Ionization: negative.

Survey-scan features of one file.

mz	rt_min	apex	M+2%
123.905	11.25	5.4e0	-
206.982	11.26	2.3e1	-
102.954	11.27	3.1e1	-
173.873	11.27	1.8e1	-
101.944	11.27	1.5e1	-
128.934	11.27	7.1e0	-
287.780	11.29	7.1e0	-
485.291	11.30	1.2e1	-
741.479	11.31	1.4e1	-
187.854	11.31	9.5e0	-
162.989	11.32	1.5e1	-
127.873	11.32	5.1e0	-
117.932	11.33	4.3e1	-
134.898	11.33	1.6e1	-
831.497	11.33	6.1e0	-
160.922	11.36	6.1e0	-
137.011	11.37	3.7e1	-
125.933	11.37	3.4e1	-
102.951	11.38	3.3e1	-
178.988	11.39	1.0e1	-
174.872	11.40	1.8e1	-
162.985	11.40	1.1e1	-
418.980	11.42	6.1e0	-
134.898	11.42	1.4e1	-
100.936	11.43	6.2e1	-
741.481	11.43	2.1e1	-
127.939	11.43	7.1e0	-
118.994	11.43	5.9e0	-
200.864	11.45	1.0e1	-
265.154	11.46	5.6e1	-
123.903	11.46	6.1e0	-
297.156	11.47	3.0e1	-
145.934	11.47	2.0e1	-
183.868	11.47	6.1e0	-
217.869	11.48	1.0e1	-
113.931	11.48	1.0e1	-
134.897	11.48	1.3e1	-
112.988	11.49	1.1e1	-
104.936	11.50	6.1e0	-
216.857	11.51	1.4e1	-
144.930	11.52	2.9e1	-
190.930	11.53	9.0e0	-
297.159	11.53	2.3e1	-
134.995	11.53	9.1e0	-
199.859	11.54	1.7e1	-
200.864	11.54	1.2e1	-
125.931	11.55	3.7e1	-
101.940	11.55	1.9e1	-
103.921	11.55	1.2e1	-
273.796	11.59	5.1e0	-
143.989	11.61	9.1e0	-
741.484	11.62	1.8e1	-
150.920	11.63	6.1e0	-
154.941	11.63	5.1e0	-
146.943	11.64	1.8e1	-
114.938	11.64	2.0e1	-
118.935	11.64	1.5e1	-
112.987	11.64	1.2e1	-
486.298	11.64	6.1e0	-
125.930	11.65	3.4e1	-
378.759	11.65	6.1e0	-
485.280	11.66	2.1e1	-
113.929	11.66	8.1e0	-
171.931	11.66	6.1e0	-
171.877	11.66	5.7e0	-
104.932	11.66	4.7e0	-
134.901	11.67	1.9e1	-
198.871	11.67	5.1e0	-
217.861	11.68	1.4e1	-
189.857	11.68	9.1e0	-
311.170	11.68	9.1e0	-
128.935	11.68	6.1e0	-
621.431	11.68	5.1e0	-
297.157	11.70	2.5e1	-
187.864	11.70	1.2e1	-
274.799	11.70	6.9e0	-
741.483	11.71	2.1e1	-
173.876	11.72	2.1e1	-
183.023	11.72	1.2e1	-
175.873	11.72	5.1e0	-
174.874	11.73	2.0e1	-
368.975	11.73	9.1e0	-
102.953	11.75	3.0e1	-
117.934	11.76	3.5e1	-
101.944	11.77	8.0e0	-
144.929	11.78	3.5e1	-
206.976	11.78	2.8e1	-
837.469	11.78	5.1e0	-
741.468	11.79	2.8e1	-
103.926	11.79	1.4e1	-
134.894	11.80	1.8e1	-
172.869	11.80	1.6e1	-
199.857	11.80	1.6e1	-
123.907	11.80	5.1e0	-
218.869	11.81	1.0e1	-
112.985	11.81	9.1e0	-
117.930	11.81	3.8e1	-
146.943	11.81	1.9e1	-
136.893	11.81	8.1e0	-
171.878	11.82	6.1e0	-
113.929	11.84	1.0e1	-
198.875	11.84	7.1e0	-
265.151	11.85	6.1e1	-
266.159	11.85	1.1e1	-
118.995	11.85	8.1e0	-
162.988	11.86	1.8e1	-
169.881	11.88	6.1e0	-
114.939	11.89	2.4e1	-
485.293	11.89	1.6e1	-
274.791	11.89	1.1e1	-
298.144	11.90	5.1e0	-
137.013	11.91	3.3e1	-
178.984	11.91	1.6e1	-
742.490	11.91	1.5e1	-
102.948	11.92	2.7e1	-
145.931	11.92	1.6e1	-
103.924	11.92	1.5e1	-
112.990	11.92	1.1e1	-
468.995	11.94	5.1e0	-
101.936	11.95	1.4e1	-
144.925	11.96	3.6e1	-
118.996	11.97	1.2e1	-
128.934	11.97	7.1e0	-
173.938	11.97	6.1e0	-
102.952	11.97	3.6e1	-
135.901	11.97	7.1e0	-
162.985	11.98	1.5e1	-
485.295	11.99	2.7e1	-
272.793	11.99	1.4e1	-
476.175	12.01	6.1e0	-
125.932	12.02	3.8e1	-
741.479	12.02	2.9e1	-
162.991	12.02	1.2e1	-
171.942	12.03	9.1e0	-
134.900	12.05	1.7e1	-
126.931	12.05	1.1e1	-
468.981	12.05	6.1e0	-
178.976	12.06	6.1e0	-
144.928	12.07	3.3e1	-
102.950	12.07	3.1e1	-
146.941	12.07	1.9e1	-
112.987	12.07	1.2e1	-
141.929	12.08	7.1e0	-
134.896	12.09	1.7e1	-
142.938	12.10	5.1e0	-
173.877	12.12	1.3e1	-
113.926	12.13	5.1e0	-
144.924	12.14	3.1e1	-
146.941	12.14	1.8e1	-
190.927	12.14	1.0e1	-
199.853	12.14	2.0e1	-
134.989	12.14	1.2e1	-
187.859	12.15	9.1e0	-
831.512	12.15	7.1e0	-
103.922	12.17	1.1e1	-
145.934	12.18	1.7e1	-
125.900	12.18	6.5e0	-
146.923	12.19	5.8e0	-
206.977	12.20	2.4e1	-
126.933	12.20	6.1e0	-
200.866	12.21	1.0e1	-
114.938	12.22	2.1e1	-
172.865	12.24	1.7e1	-
199.853	12.24	2.5e1	-
144.927	12.25	3.8e1	-
162.989	12.25	1.5e1	-
743.481	12.25	7.1e0	-
206.980	12.27	1.9e1	-
199.856	12.30	2.6e1	-
832.492	12.30	1.2e1	-
172.870	12.30	1.1e1	-
190.869	12.30	7.2e0	-
102.953	12.31	2.8e1	-
401.814	12.31	6.1e0	-
134.898	12.32	2.5e1	-
123.905	12.32	5.4e0	-
485.290	12.33	3.3e1	-
118.929	12.33	1.4e1	-
128.934	12.33	5.1e0	-
262.865	12.34	6.1e0	-
112.986	12.35	9.1e0	-
187.987	12.35	7.6e0	-
119.001	12.35	6.5e0	-
713.190	12.35	5.1e0	-
200.864	12.36	1.8e1	-
173.876	12.36	1.5e1	-
173.933	12.36	6.1e0	-
742.493	12.37	1.9e1	-
112.991	12.37	1.1e1	-
104.933	12.38	7.1e0	-
174.869	12.39	2.4e1	-
189.858	12.40	1.2e1	-
173.872	12.41	1.3e1	-
103.927	12.41	9.4e0	-
134.896	12.43	1.8e1	-
125.932	12.44	3.8e1	-
134.899	12.45	1.6e1	-
178.982	12.45	1.2e1	-
134.992	12.45	1.1e1	-
270.804	12.45	7.1e0	-
183.020	12.46	1.1e1	-
154.945	12.46	8.1e0	-
451.322	12.46	7.1e0	-
103.923	12.46	1.2e1	-
118.928	12.48	2.0e1	-
171.925	12.48	7.1e0	-
118.936	12.50	9.1e0	-
135.909	12.50	6.0e0	-
173.876	12.51	1.1e1	-
146.943	12.52	1.7e1	-
127.934	12.52	8.1e0	-
110.948	12.52	6.1e0	-
190.940	12.52	6.1e0	-
741.470	12.52	3.6e1	-
114.941	12.52	2.5e1	-
485.289	12.53	3.1e1	-
206.981	12.53	1.9e1	-
134.895	12.53	1.7e1	-
117.929	12.54	2.6e1	-
172.869	12.56	1.5e1	-
101.943	12.57	1.3e1	-
118.933	12.57	1.1e1	-
175.871	12.57	9.1e0	-
713.163	12.57	7.1e0	-
142.942	12.57	6.1e0	-
127.943	12.58	7.5e0	-
145.931	12.59	1.2e1	-
123.904	12.59	5.1e0	-
117.929	12.60	4.3e1	-
162.988	12.60	1.5e1	-
714.193	12.60	5.1e0	-
311.172	12.61	6.1e1	-
173.881	12.61	1.0e1	-
445.237	12.62	1.3e1	-
158.908	12.62	6.1e0	-
741.479	12.63	3.8e1	-
174.871	12.63	1.7e1	-
503.064	12.63	7.1e0	-
135.905	12.64	5.2e0	-
187.989	12.66	6.1e0	-
163.905	12.67	8.1e0	-
114.937	12.68	2.4e1	-
103.922	12.68	9.1e0	-
183.860	12.68	5.1e0	-
125.930	12.69	3.2e1	-
146.941	12.69	1.0e1	-
171.933	12.69	7.1e0	-
137.013	12.71	3.0e1	-
134.901	12.71	1.4e1	-
476.194	12.71	7.1e0	-
953.386	12.71	5.1e0	-
134.991	12.72	1.1e1	-
518.971	12.73	5.1e0	-
199.857	12.74	2.2e1	-
118.928	12.74	1.2e1	-
117.932	12.75	3.7e1	-
102.952	12.75	2.8e1	-
486.292	12.75	2.0e1	-
101.940	12.75	1.6e1	-
112.991	12.76	1.6e1	-
145.932	12.76	1.4e1	-
837.499	12.76	8.1e0	-
178.979	12.78	1.0e1	-
176.874	12.78	7.1e0	-
127.934	12.78	7.0e0	-
291.792	12.78	5.1e0	-
741.484	12.79	4.2e1	-
129.936	12.79	9.9e0	-
183.020	12.79	9.3e0	-
593.170	12.79	5.1e0	-
206.979	12.79	1.9e1	-
118.996	12.79	9.7e0	-
311.174	12.81	4.9e1	-
101.937	12.81	2.0e1	-
200.860	12.81	1.7e1	-
103.924	12.81	1.1e1	-
146.967	12.82	5.1e0	-
154.947	12.83	7.1e0	-
741.474	12.84	4.5e1	-
125.932	12.84	3.8e1	-
144.925	12.84	3.6e1	-
250.155	12.85	7.3e0	-
134.899	12.85	1.9e1	-
145.930	12.86	1.2e1	-
299.266	12.87	2.0e1	-
118.928	12.87	1.7e1	-
171.880	12.87	6.1e0	-
118.998	12.89	9.1e0	-
128.931	12.89	5.8e0	-
311.177	12.90	5.3e1	-
486.289	12.90	2.2e1	-
325.190	12.90	6.1e0	-
742.480	12.90	2.6e1	-
114.938	12.90	2.5e1	-
279.172	12.92	1.6e1	-
137.012	12.93	3.5e1	-
176.871	12.93	1.0e1	-
143.991	12.93	7.0e0	-
101.934	12.95	1.3e1	-
477.207	12.95	6.1e0	-
102.950	12.96	2.6e1	-
705.466	12.96	1.1e1	-
104.929	12.96	4.7e0	-
272.795	12.96	1.7e1	-
112.990	12.96	1.3e1	-
178.984	12.96	9.9e0	-
685.481	12.96	7.1e0	-
109.942	12.97	7.1e0	-
199.855	12.98	2.4e1	-
309.187	12.99	1.8e1	-
136.894	12.99	5.1e0	-
743.474	13.00	8.1e0	-
714.197	13.00	5.1e0	-
171.875	13.00	4.8e0	-
118.935	13.01	1.4e1	-
176.866	13.01	9.1e0	-
518.977	13.01	9.5e0	-
127.939	13.01	8.1e0	-
101.938	13.05	1.6e1	-
174.872	13.06	1.7e1	-
200.862	13.06	1.5e1	-
144.928	13.07	3.9e1	-
176.861	13.07	1.0e1	-
117.931	13.07	4.4e1	-
486.285	13.07	3.6e1	-
112.985	13.07	9.1e0	-
178.983	13.08	1.2e1	-
641.405	13.09	7.1e0	-
487.296	13.10	9.1e0	-
145.935	13.12	1.4e1	-
118.930	13.12	1.2e1	-
705.456	13.12	1.1e1	-
134.890	13.12	1.0e1	-
125.933	13.12	4.1e1	-
102.950	13.13	1.9e1	-
200.858	13.14	1.8e1	-
309.178	13.14	1.4e1	-
113.930	13.15	1.0e1	-
162.983	13.16	1.1e1	-
114.939	13.17	2.2e1	-
142.942	13.18	6.2e0	-
128.930	13.19	6.1e0	-
129.936	13.19	6.0e0	-
119.000	13.20	8.0e0	-
127.931	13.20	6.1e0	-
216.850	13.22	1.4e1	-
279.165	13.22	9.6e0	-
123.903	13.22	7.1e0	-
102.948	13.23	3.1e1	-
137.012	13.23	2.8e1	-
112.991	13.23	1.3e1	-
113.927	13.23	1.0e1	-
637.168	13.23	5.1e0	-
144.924	13.24	3.5e1	-
741.475	13.26	5.4e1	-
118.930	13.26	1.9e1	-
173.879	13.26	1.1e1	-
162.983	13.26	1.0e1	-
113.932	13.27	1.2e1	-
118.999	13.27	8.1e0	-
486.290	13.28	2.9e1	-
136.890	13.28	5.1e0	-
197.861	13.30	6.1e0	-
518.966	13.31	1.5e1	-
183.021	13.31	1.0e1	-
709.473	13.32	7.1e0	-
206.977	13.33	1.0e1	-
114.940	13.35	2.3e1	-
136.893	13.35	1.4e1	-
344.866	13.35	1.3e1	-
325.186	13.36	9.1e0	-
145.926	13.37	8.9e0	-
451.321	13.38	8.1e0	-
113.928	13.39	1.4e1	-
189.862	13.39	9.1e0	-
309.176	13.40	2.0e1	-
178.981	13.40	9.1e0	-
144.924	13.41	3.1e1	-
114.937	13.41	2.1e1	-
200.866	13.42	1.8e1	-
199.857	13.43	2.2e1	-
176.859	13.43	9.1e0	-
114.940	13.45	2.1e1	-
707.466	13.45	1.3e1	-
118.933	13.45	1.1e1	-
206.975	13.47	1.3e1	-
200.861	13.48	2.1e1	-
101.937	13.49	1.9e1	-
174.865	13.50	2.4e1	-
136.894	13.50	1.0e1	-
290.797	13.51	7.1e0	-
325.190	13.54	1.3e1	-
183.017	13.54	1.2e1	-
172.870	13.55	1.6e1	-
201.856	13.56	7.1e0	-
686.490	13.56	7.1e0	-
742.481	13.56	3.3e1	-
172.870	13.57	1.6e1	-
174.864	13.58	1.8e1	-
206.979	13.58	1.2e1	-
